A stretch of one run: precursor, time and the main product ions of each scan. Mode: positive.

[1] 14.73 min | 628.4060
[
259.1319;1.000,
610.0810;0.689,
625.3809;0.689,
587.5490;0.667,
371.2360;0.600,
412.1245;0.600,
610.0627;0.600,
544.2795;0.511,
161.0586;0.489,
586.9736;0.467,
165.0930;0.422,
584.4615;0.422,
177.1084;0.400,
221.1305;0.400,
317.1424;0.400,
477.9203;0.400
]

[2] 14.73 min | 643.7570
[
643.7543;1.000,
346.2011;0.308,
177.1119;0.222,
297.1799;0.135,
149.0589;0.125,
283.1779;0.125,
438.2881;0.119,
305.8680;0.114,
146.1012;0.108,
371.2303;0.108,
448.3001;0.108,
603.4799;0.108,
234.0758;0.103,
300.2924;0.103,
179.1272;0.097,
237.1839;0.097,
398.2894;0.097,
426.3870;0.097
]

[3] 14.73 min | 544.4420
[
544.4353;1.000,
279.0818;0.878,
465.4678;0.811,
64.9787;0.743,
499.2978;0.675,
351.9632;0.496,
342.9032;0.450,
431.0645;0.450,
504.9683;0.405
]

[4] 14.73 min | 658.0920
[
658.0965;1.000,
177.1131;0.318,
529.3458;0.159,
548.6755;0.138,
304.2615;0.108,
391.2921;0.108,
133.0881;0.103,
441.4453;0.103,
221.1406;0.099,
544.3811;0.090,
624.5944;0.086,
516.8085;0.082,
573.3463;0.082,
459.2605;0.077,
630.4338;0.077
]

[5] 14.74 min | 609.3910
[
479.1667;1.000,
534.8248;0.795,
281.2985;0.769,
99.0797;0.744,
577.2209;0.718,
231.9408;0.641
]

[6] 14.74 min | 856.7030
[
856.7014;1.000,
794.0512;0.094,
559.5312;0.058,
215.1457;0.057,
839.6083;0.050,
728.0043;0.040,
731.8524;0.039,
441.2830;0.036,
445.2731;0.036,
327.6582;0.032,
772.8484;0.029,
840.3472;0.029
]

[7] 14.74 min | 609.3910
[
74.0978;1.000,
532.3480;0.982,
593.8180;0.833,
370.0755;0.759
]

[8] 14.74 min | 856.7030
[
856.7065;1.000,
186.1308;0.220,
756.5276;0.082,
688.9718;0.060,
756.3356;0.058,
171.1385;0.056,
477.3760;0.056,
652.4227;0.056,
625.3907;0.051,
438.2149;0.048,
448.1072;0.048,
586.2543;0.048,
812.4993;0.048,
818.8737;0.048,
227.0641;0.046
]

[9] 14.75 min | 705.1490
[
665.4579;1.000,
692.2580;0.928,
607.3843;0.905,
167.0744;0.857,
396.1605;0.809,
658.8072;0.738,
201.1271;0.666,
598.8864;0.666,
376.1747;0.643,
318.2835;0.571,
342.2194;0.571,
329.1748;0.524,
613.9154;0.524,
374.1126;0.500,
612.9143;0.500,
233.1807;0.476,
233.1658;0.452,
626.0422;0.452
]

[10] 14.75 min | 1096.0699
[
559.5174;1.000,
560.5224;0.422
]

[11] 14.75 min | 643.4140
[
485.2621;1.000,
583.9197;0.917,
317.1838;0.750,
534.3466;0.666,
393.3391;0.611,
605.6524;0.528
]

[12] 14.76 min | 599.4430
[
559.5201;1.000,
295.1424;0.081,
133.0782;0.074,
558.4310;0.065,
480.3373;0.056,
475.3338;0.047,
571.9800;0.047,
429.2213;0.045,
501.7672;0.043,
133.0873;0.038,
281.0358;0.038,
117.0951;0.036,
243.2830;0.036,
281.2942;0.034,
326.3255;0.034,
372.1683;0.034,
175.0668;0.033,
412.2462;0.033
]

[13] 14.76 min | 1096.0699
[
559.5145;1.000,
559.5322;0.460,
560.5269;0.214,
560.5076;0.055,
686.5120;0.034,
561.3025;0.021
]

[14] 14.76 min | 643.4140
[
559.5115;1.000,
355.1966;0.902,
460.2817;0.597,
299.2659;0.526,
551.2217;0.526,
219.0277;0.491,
271.1731;0.421,
439.1334;0.421,
594.0904;0.421,
230.0095;0.386,
281.1753;0.368,
355.2051;0.351,
404.3164;0.351,
453.4451;0.351,
613.4412;0.333,
297.2806;0.316,
383.2232;0.316,
503.4953;0.316
]

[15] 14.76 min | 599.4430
[
559.5151;1.000,
559.5306;0.376,
345.0576;0.083,
157.0116;0.056,
221.1406;0.054,
282.2747;0.050,
415.2490;0.050,
482.0772;0.050,
526.3368;0.050,
281.9557;0.043,
133.0878;0.041,
299.2998;0.041,
361.0080;0.041,
397.2337;0.041,
345.1265;0.037,
583.4314;0.037
]

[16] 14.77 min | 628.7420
[
589.5043;1.000,
195.0797;0.780,
568.0834;0.680,
445.8084;0.640,
415.2532;0.620,
609.4179;0.600,
390.1914;0.520,
235.0967;0.400,
381.2740;0.400,
89.0563;0.380,
503.0818;0.380,
583.4724;0.380,
589.4583;0.380,
441.2617;0.360
]

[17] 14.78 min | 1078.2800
[
1078.2648;1.000,
147.0717;0.018,
1037.2156;0.014,
834.6904;0.011,
420.0369;0.011,
536.3320;0.011,
273.1510;0.010,
880.4979;0.010,
642.2249;0.009,
853.5644;0.009,
282.0561;0.009,
502.1814;0.009,
1061.0452;0.008,
506.0923;0.008,
373.1149;0.007,
786.8582;0.007,
793.8644;0.007,
969.6903;0.007
]

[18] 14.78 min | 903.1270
[
903.1234;1.000,
597.9027;0.012,
651.0066;0.008,
89.0405;0.006,
545.0018;0.006,
101.0973;0.005
]

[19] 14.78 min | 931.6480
[
931.6477;1.000,
728.6012;0.072,
336.1132;0.069,
730.6436;0.064,
779.5179;0.054,
832.3834;0.051,
896.6846;0.051,
910.8809;0.051,
775.5107;0.049,
896.5464;0.049,
245.1076;0.046,
311.2962;0.046
]

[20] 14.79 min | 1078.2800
[
1078.2656;1.000,
515.6063;0.022,
756.7715;0.022,
373.1027;0.011,
678.1982;0.009,
780.1834;0.009,
543.1793;0.008,
473.7750;0.008,
684.2668;0.007,
375.0988;0.006,
805.0427;0.006,
434.1139;0.006,
750.6735;0.006,
867.8984;0.006,
1036.9893;0.006,
578.8353;0.006,
926.9963;0.006,
1043.2780;0.006
]

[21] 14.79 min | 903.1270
[
903.1257;1.000,
299.2529;0.022,
816.2463;0.016,
761.6165;0.012,
741.1677;0.009,
633.2467;0.008,
626.4760;0.008,
758.9480;0.007,
200.1134;0.007,
876.5630;0.007,
825.5532;0.007,
749.7846;0.006,
421.2492;0.006,
243.9434;0.005
]

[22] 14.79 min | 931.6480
[
931.6492;1.000,
755.2194;0.054,
849.9664;0.054,
190.9539;0.050,
903.6557;0.050,
660.5113;0.047,
696.4613;0.045,
667.1966;0.043,
454.6922;0.040,
902.6008;0.040,
903.6146;0.040,
187.1200;0.038,
744.6297;0.036,
334.7655;0.034,
855.1630;0.034,
424.3277;0.032,
504.3278;0.032,
642.9755;0.032
]

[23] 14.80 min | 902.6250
[
902.6213;1.000,
774.8159;0.013,
215.1313;0.012,
614.3292;0.012,
760.5628;0.011,
891.8680;0.011,
265.0058;0.009,
773.1492;0.009,
650.0241;0.008,
865.6192;0.008,
751.0743;0.008,
140.9993;0.008,
681.3675;0.008,
305.1669;0.007,
674.5662;0.007,
742.0507;0.007,
751.0154;0.007
]

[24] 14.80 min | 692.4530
[
692.4555;1.000,
255.0616;0.199,
565.6620;0.195,
255.2386;0.106,
145.1246;0.099,
615.4716;0.092,
203.0652;0.085,
233.1836;0.082,
469.9784;0.074,
345.2742;0.071,
618.4631;0.067,
297.1582;0.064,
390.3129;0.064,
610.9692;0.064
]

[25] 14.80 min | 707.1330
[
707.1328;1.000,
663.4609;0.275,
157.1124;0.150,
538.2528;0.108,
701.9273;0.092,
287.8664;0.087,
693.8528;0.087,
627.4821;0.082,
693.1836;0.074,
369.3665;0.071,
436.0689;0.063,
607.3802;0.061,
663.4276;0.058,
345.2303;0.050,
198.9891;0.048,
305.1682;0.048,
531.0275;0.048,
671.5186;0.048
]

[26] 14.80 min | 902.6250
[
902.6225;1.000,
648.2545;0.041,
715.7849;0.015,
845.2076;0.015,
286.1276;0.013,
214.8080;0.013,
628.6783;0.012,
253.2865;0.009,
650.5528;0.009,
213.1086;0.008,
312.7684;0.008,
480.7138;0.007
]

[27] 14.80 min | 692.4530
[
692.4625;1.000,
241.2177;0.189,
664.4466;0.189,
690.6237;0.122,
559.7575;0.105,
261.1415;0.101,
657.4138;0.087,
256.2360;0.080,
434.9482;0.066
]

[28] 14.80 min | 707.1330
[
663.4479;1.000,
306.2241;0.494,
504.9964;0.494,
671.4944;0.440,
602.4134;0.400,
679.1104;0.400,
524.7457;0.360,
663.4863;0.320,
186.1186;0.293,
624.9655;0.293,
629.1050;0.293,
151.1452;0.280,
543.4030;0.280,
605.3585;0.280,
607.3755;0.280,
664.4661;0.280,
297.3648;0.267,
448.3456;0.253
]

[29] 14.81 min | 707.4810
[
707.4836;1.000,
663.4532;0.256,
607.3898;0.164,
663.4729;0.162,
291.2357;0.123,
225.8875;0.081,
409.2608;0.078,
145.1021;0.068,
395.0502;0.063,
556.9041;0.063,
352.3124;0.060,
519.3170;0.058,
322.2040;0.053,
443.0750;0.050,
445.2743;0.050,
573.4803;0.050,
612.5649;0.050,
309.1987;0.045
]

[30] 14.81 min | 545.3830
[
187.1010;1.000,
485.1627;1.000,
499.3047;0.868,
510.3408;0.815,
203.0294;0.710,
341.9757;0.658,
418.9224;0.579,
144.9431;0.526,
455.2856;0.526,
213.2231;0.500,
288.1840;0.473
]

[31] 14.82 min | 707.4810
[
707.4723;1.000,
663.4653;0.214,
662.4155;0.157,
441.3143;0.105,
663.4432;0.103,
664.4636;0.080,
186.1221;0.067,
554.3740;0.062,
447.9832;0.060,
241.2196;0.057,
680.3880;0.055,
370.2341;0.052,
444.3832;0.052,
473.2148;0.052,
661.3967;0.052,
609.0274;0.050,
559.8853;0.047,
607.3958;0.047
]

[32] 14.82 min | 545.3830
[
262.2149;1.000,
517.2728;1.000,
135.1151;0.916,
506.3032;0.833,
253.0713;0.791,
192.9384;0.750,
415.1314;0.750
]

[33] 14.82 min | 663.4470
[
551.3542;1.000,
320.2479;0.744,
430.2189;0.329,
622.5098;0.281,
607.3833;0.268,
553.5419;0.256,
357.1497;0.244,
521.4374;0.232,
629.4000;0.232,
341.3359;0.219,
351.2298;0.219,
495.2532;0.219,
495.2683;0.219
]

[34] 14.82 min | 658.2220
[
133.0894;1.000,
459.2965;0.868,
320.2628;0.711,
576.9507;0.711,
491.2493;0.658,
612.3700;0.632,
221.1458;0.605,
133.0795;0.553,
231.1571;0.553,
459.2795;0.553,
90.9792;0.526,
506.7906;0.474,
517.3403;0.474,
576.9853;0.474
]

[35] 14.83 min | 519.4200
[
519.4200;1.000,
385.1733;0.373,
381.6591;0.329,
397.1390;0.285,
282.0509;0.274,
147.0672;0.252,
275.1548;0.230,
361.2553;0.219,
478.6960;0.219,
221.0768;0.208,
281.0507;0.208,
492.2512;0.208,
417.0205;0.197
]

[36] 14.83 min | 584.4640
[
544.4893;1.000,
517.3745;0.838,
529.2432;0.674,
153.1241;0.651,
133.0897;0.605,
309.1855;0.582,
177.1198;0.558,
89.0576;0.488,
324.0074;0.488,
457.1635;0.465,
516.8572;0.465,
582.3848;0.465,
425.2571;0.442,
175.0975;0.419,
327.2044;0.419,
528.3623;0.419,
543.4426;0.419
]

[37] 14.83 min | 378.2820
[
213.0170;1.000,
333.2174;0.642,
193.1726;0.566,
281.2084;0.490,
306.2365;0.490,
329.7451;0.472,
217.0839;0.453,
263.2357;0.415,
361.1526;0.377,
279.0898;0.340,
279.1239;0.340,
340.2960;0.340,
362.2427;0.340
]

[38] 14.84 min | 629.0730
[
416.4297;1.000,
515.6686;0.731,
589.2020;0.500,
117.0923;0.461,
512.2401;0.461,
476.7417;0.442,
149.0214;0.365,
465.1664;0.365,
547.9385;0.365,
611.5983;0.365
]

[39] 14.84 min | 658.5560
[
634.4445;1.000,
588.5793;0.714,
459.2866;0.371,
487.3066;0.329,
133.0842;0.300,
155.1796;0.300,
215.0524;0.300,
577.4520;0.286,
268.9254;0.271,
376.2038;0.257,
640.3013;0.257
]

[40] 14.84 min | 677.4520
[
677.4500;1.000,
587.5878;0.090,
497.1657;0.077,
664.5403;0.056,
207.0578;0.042,
533.5988;0.042,
346.9698;0.040,
560.1852;0.040,
372.0959;0.038,
654.9318;0.038
]

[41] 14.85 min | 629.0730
[
133.0839;1.000,
618.1478;0.410,
492.9254;0.394,
468.9590;0.377,
135.0899;0.361,
443.1860;0.361,
266.1678;0.328,
458.0453;0.328,
627.4162;0.328,
247.0912;0.295,
622.4929;0.295
]

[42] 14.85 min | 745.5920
[
745.6014;1.000,
389.2587;0.173,
557.8576;0.153,
194.1190;0.121,
367.1403;0.121,
164.9199;0.109,
559.0108;0.105,
697.9942;0.105,
718.4679;0.097,
664.9761;0.085,
720.3692;0.085,
429.2788;0.081,
547.3199;0.081,
354.0946;0.077,
371.2150;0.073,
439.2614;0.073,
573.4816;0.073,
601.4886;0.073
]

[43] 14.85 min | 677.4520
[
564.0511;1.000,
182.0934;0.928,
436.7780;0.762,
636.4064;0.714,
290.8456;0.666,
637.5351;0.666,
87.0409;0.476,
175.1119;0.476,
499.2048;0.476,
442.2925;0.452,
636.9645;0.428,
642.5397;0.428
]

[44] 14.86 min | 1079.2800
[
923.8196;1.000,
524.1462;0.917,
604.3696;0.778,
767.6746;0.750,
610.3263;0.667,
1058.9441;0.667,
939.0884;0.583,
1046.5957;0.583,
283.0477;0.555,
638.1667;0.555,
779.4574;0.555,
843.2050;0.500,
999.8754;0.500,
1051.9176;0.500,
1060.1223;0.500
]

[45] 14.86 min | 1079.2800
[
727.0580;1.000,
484.3611;0.667,
674.5041;0.630,
836.0685;0.457,
877.5734;0.259,
651.0909;0.247,
673.8925;0.247,
318.9059;0.234,
565.5829;0.234,
855.0193;0.234,
956.7095;0.234
]

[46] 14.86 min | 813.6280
[
813.6311;1.000,
768.5004;0.162,
797.0363;0.089,
614.4797;0.086,
795.5906;0.083,
388.2432;0.077,
311.2568;0.074,
553.0845;0.074,
769.5308;0.067,
341.2680;0.064,
515.3766;0.064,
337.2181;0.058,
184.1309;0.055,
415.3149;0.055,
799.3346;0.055
]

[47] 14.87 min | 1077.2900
[
1077.2823;1.000,
1057.9847;0.043,
445.1321;0.042,
830.1061;0.038,
1048.7319;0.038,
903.1329;0.034,
808.3162;0.033,
1036.1099;0.031,
702.5406;0.030,
391.0875;0.029,
509.1100;0.027,
977.5369;0.027,
682.1924;0.026,
373.0912;0.024,
539.1489;0.024,
641.0743;0.024,
827.5652;0.024
]

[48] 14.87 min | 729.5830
[
729.5925;1.000,
139.1186;0.111,
59.0602;0.078,
447.2911;0.076,
437.1837;0.062,
99.1142;0.053,
505.3456;0.053,
702.8146;0.049,
233.1773;0.047,
510.2966;0.045,
187.1200;0.043,
625.3957;0.043,
117.0889;0.041,
186.1203;0.041,
482.5586;0.041,
334.8104;0.039,
486.9632;0.039
]

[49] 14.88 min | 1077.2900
[
1077.3037;1.000,
356.0799;0.399,
355.0882;0.322,
1057.1934;0.322,
373.1034;0.193,
525.0577;0.170,
706.4874;0.147,
866.3334;0.129,
1031.3859;0.129,
734.0005;0.123,
934.5920;0.123,
811.3799;0.117,
861.4938;0.117,
957.1650;0.111,
349.2055;0.106,
644.4946;0.106
]

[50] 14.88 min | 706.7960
[
706.8065;1.000,
663.4416;0.279,
666.8762;0.254,
619.8895;0.099,
661.4128;0.088,
549.9542;0.085,
394.1743;0.081,
395.2533;0.081,
415.3680;0.078,
641.3397;0.078,
244.1583;0.074,
630.1546;0.074,
194.1239;0.071,
688.7199;0.071,
216.9227;0.067,
273.0343;0.067,
97.0993;0.064,
310.0652;0.064
]

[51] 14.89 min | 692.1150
[
436.4075;1.000,
584.3799;0.848,
679.4520;0.758,
651.5346;0.697,
364.1572;0.636,
323.0810;0.576,
330.0690;0.576,
397.1645;0.576,
479.5424;0.576,
492.0833;0.576,
507.0453;0.576,
81.0315;0.545,
255.2296;0.545,
418.1077;0.545,
612.9161;0.545,
647.3859;0.545
]

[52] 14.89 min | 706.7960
[
706.8011;1.000,
57.0718;0.320,
260.1781;0.320,
539.6723;0.297,
504.2713;0.258,
529.2106;0.258,
637.1795;0.258,
582.1614;0.219,
663.4600;0.219,
533.0043;0.195,
680.4811;0.187,
480.1650;0.180,
575.3837;0.172,
117.0912;0.164,
678.0905;0.156,
540.9635;0.148,
199.1604;0.141,
663.4240;0.141
]

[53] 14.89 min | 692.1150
[
692.1099;1.000,
367.1547;0.659,
387.0621;0.445,
526.6746;0.445,
569.1503;0.445,
613.4514;0.445,
624.1317;0.427,
675.5914;0.374,
680.6918;0.374,
180.1818;0.356,
526.0260;0.338,
586.2086;0.338,
546.9490;0.320,
605.7244;0.320
]

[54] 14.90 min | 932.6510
[
932.6498;1.000,
223.1445;0.030,
699.2893;0.027,
819.8832;0.025,
510.7880;0.021,
206.2489;0.016,
523.1417;0.015,
545.4246;0.015,
622.0734;0.015,
392.8224;0.014,
388.7603;0.013,
737.9892;0.013
]

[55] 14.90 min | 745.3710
[
532.0829;1.000,
687.5216;0.951,
406.2045;0.756,
467.8038;0.732,
705.5033;0.707,
59.0488;0.683,
283.0493;0.659,
500.4727;0.659,
611.5948;0.659,
457.3469;0.610,
664.4357;0.610,
562.3948;0.586,
644.3354;0.586,
547.3351;0.561,
117.0912;0.512,
643.3179;0.512,
355.1125;0.488,
479.7999;0.488
]

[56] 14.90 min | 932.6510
[
932.6460;1.000,
861.6540;0.020,
793.5311;0.016,
611.4704;0.014,
796.5397;0.012,
680.9611;0.012,
818.7105;0.012,
481.5432;0.011,
588.3323;0.011,
616.5882;0.010,
231.1737;0.009,
715.3114;0.009,
97.0644;0.009,
115.0771;0.009,
640.3530;0.009,
671.9711;0.009,
671.9958;0.009,
863.6177;0.009
]

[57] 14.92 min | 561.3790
[
561.3721;1.000,
291.2004;0.821,
444.0880;0.293,
362.2017;0.283,
434.6701;0.283,
349.2517;0.245,
377.1661;0.198,
419.2448;0.198,
519.4382;0.198,
405.3275;0.189,
524.3249;0.189,
173.1329;0.179
]

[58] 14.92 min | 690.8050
[
491.2667;1.000,
560.1423;0.759,
417.2675;0.595,
679.4370;0.418,
123.9466;0.380,
233.1677;0.316,
673.5845;0.291,
577.3231;0.279,
97.0633;0.253,
137.1325;0.253,
253.2863;0.240,
578.3635;0.240,
612.4890;0.240,
649.3951;0.240,
269.2455;0.228,
491.1789;0.228
]

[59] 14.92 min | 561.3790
[
175.1047;1.000,
439.8324;0.824,
437.3045;0.706,
457.8989;0.647,
151.0924;0.618,
376.2028;0.588,
520.4323;0.588,
521.4243;0.588,
539.0477;0.588
]

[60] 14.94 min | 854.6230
[
854.6328;1.000,
157.1259;0.143,
812.0892;0.125,
99.0495;0.121,
712.4848;0.118,
663.4329;0.110,
517.3142;0.103,
573.2828;0.096,
700.3856;0.096,
753.5143;0.096,
437.2434;0.092,
570.4435;0.088,
629.4204;0.088,
739.4858;0.077,
794.8296;0.077,
561.9835;0.074,
548.9686;0.070,
431.2538;0.066
]

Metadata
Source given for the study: cover crops
Study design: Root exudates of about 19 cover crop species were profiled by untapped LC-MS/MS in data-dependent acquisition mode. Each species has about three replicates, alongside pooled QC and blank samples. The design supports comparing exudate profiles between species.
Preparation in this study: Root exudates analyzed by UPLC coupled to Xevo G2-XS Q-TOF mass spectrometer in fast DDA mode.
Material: root exudate
Title: CoverCrop RootExudates LCMS/MS DDA
